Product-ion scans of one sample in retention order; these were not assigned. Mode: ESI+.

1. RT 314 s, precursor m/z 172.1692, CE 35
130.877 999

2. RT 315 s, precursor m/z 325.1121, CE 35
269.211 999
270.155 608
268.215 359
290.131 245
259.266 153
149.128 119
308.296 104
228.026 102
168.073 78
128.028 74
225.834 72
285.039 69
272.143 48
163.017 45
248.055 44
234.196 33
215.080 31

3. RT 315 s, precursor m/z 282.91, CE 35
241.899 999
265.120 80

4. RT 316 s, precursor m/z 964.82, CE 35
943.662 999
920.554 734
652.177 573
447.051 391
940.053 186
716.763 108
949.168 99

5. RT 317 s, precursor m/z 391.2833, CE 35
148.895 999
280.053 756
149.813 611
279.127 572
166.945 539
361.979 243
374.252 212
382.740 170
234.008 146
350.993 117
375.130 83
211.988 68
353.019 62
238.133 61
322.145 53
335.214 50
305.771 46
303.931 46

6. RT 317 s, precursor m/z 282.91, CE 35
241.848 999
265.212 76
237.067 47

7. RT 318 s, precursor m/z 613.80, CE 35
604.057 999
592.469 750
357.265 464
522.367 430
523.828 352
451.960 312
533.396 268

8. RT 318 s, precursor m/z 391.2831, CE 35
280.026 999
149.105 962
279.094 613
167.082 447
149.991 330
303.073 292
350.945 171
167.864 109
374.143 107
349.258 105
259.982 103
262.155 99
375.355 83
176.181 69
233.960 47
301.856 42

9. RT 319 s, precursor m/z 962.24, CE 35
779.719 999
829.892 534
953.379 169
952.324 151

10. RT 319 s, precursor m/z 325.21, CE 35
269.240 999
289.044 443
268.208 243
270.945 174
307.066 63
304.926 39
144.877 35

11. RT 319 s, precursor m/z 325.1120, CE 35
269.245 999
270.300 558
289.943 524
284.998 174
272.276 69
317.009 66
211.983 58
305.366 56
308.020 55
213.055 50
232.865 49
217.025 42
229.254 41
295.200 37
217.970 37
251.208 34
299.029 31
279.804 31

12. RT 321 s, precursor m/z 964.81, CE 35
756.096 999
945.474 478

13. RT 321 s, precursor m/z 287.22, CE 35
245.903 999
266.881 187
225.012 137
269.104 127
223.143 108
241.099 83
221.167 80
270.317 61
226.967 57
189.048 46
130.861 44

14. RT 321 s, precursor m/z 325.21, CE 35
269.160 999
288.973 519
268.174 240
271.050 129
288.350 103
162.951 80
307.045 54
144.815 48
304.897 41
252.995 38
213.151 32

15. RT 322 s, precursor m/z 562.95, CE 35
416.906 999
442.514 709
396.971 552
505.337 502
545.013 414
515.357 205

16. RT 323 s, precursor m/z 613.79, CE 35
568.418 999
602.264 719

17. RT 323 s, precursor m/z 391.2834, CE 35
279.924 999
148.890 934
167.135 797
149.909 514
278.907 357
260.929 292
351.088 234
261.745 148
371.162 137
364.219 113
345.722 86
302.137 71
303.105 68
368.657 58
313.074 45
361.116 42
375.140 36
354.889 34

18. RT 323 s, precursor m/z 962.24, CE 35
950.062 999
934.003 285
515.515 154
921.525 87

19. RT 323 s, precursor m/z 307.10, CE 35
265.851 999
288.997 967
260.932 870
144.973 390
277.155 199
270.828 126
279.080 118
187.237 104
243.121 103
275.080 93
259.216 79
248.040 78
219.018 77
126.987 68
247.179 67
200.992 60
216.983 60
264.064 54

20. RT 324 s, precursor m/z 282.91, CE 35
241.835 999
265.271 137
247.222 31
262.939 31

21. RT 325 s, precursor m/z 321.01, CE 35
303.086 999
291.025 395
275.249 376
308.793 360
293.122 317
279.786 269
299.862 266
241.739 167
282.153 158
199.019 127
246.270 123
259.937 121
148.990 113
177.168 108
209.031 78
253.990 69
189.819 66
247.306 59

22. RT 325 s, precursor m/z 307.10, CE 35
289.046 999
265.976 681
260.945 616
271.052 374
145.039 350
243.096 178
276.973 91
278.918 86
289.794 84
239.904 49
241.071 47
180.829 46
127.046 44
298.676 43
225.202 43
221.002 40
182.959 35
259.120 34

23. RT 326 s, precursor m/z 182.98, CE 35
141.888 999

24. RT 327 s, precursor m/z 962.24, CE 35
908.710 999

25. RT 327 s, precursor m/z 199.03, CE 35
157.933 999
181.167 161
97.047 120
110.995 116
80.903 100
94.912 98
83.000 85
113.903 79
107.007 52
163.099 46
140.945 40
93.084 40
109.017 37
79.069 35
120.945 33
171.182 31

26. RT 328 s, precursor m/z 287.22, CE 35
245.952 999
269.062 398
241.082 92
224.843 77
220.937 72
198.892 68
143.059 64
186.999 53
259.016 48
256.063 43
232.263 39
263.889 38
223.175 34
192.945 31
199.951 30

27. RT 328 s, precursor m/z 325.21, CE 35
269.120 999
288.840 302
268.146 273
307.154 40

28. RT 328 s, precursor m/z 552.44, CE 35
530.479 999
502.658 881
521.886 759
423.286 427
534.269 418
505.814 387
428.401 160
444.067 130
495.781 101

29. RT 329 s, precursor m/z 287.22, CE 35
245.905 999
269.039 338
277.965 187
251.287 166
224.997 136
270.051 135
199.157 130
245.149 95
225.990 79
115.066 54
231.043 35

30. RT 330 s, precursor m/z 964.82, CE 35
911.299 999
640.055 905
906.816 407

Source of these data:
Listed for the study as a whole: food metagenome, blank sample
MS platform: LTQ-FT (Thermo Fisher Scientific)
Sample: organism: food metagenome; food: Liquid milk
Data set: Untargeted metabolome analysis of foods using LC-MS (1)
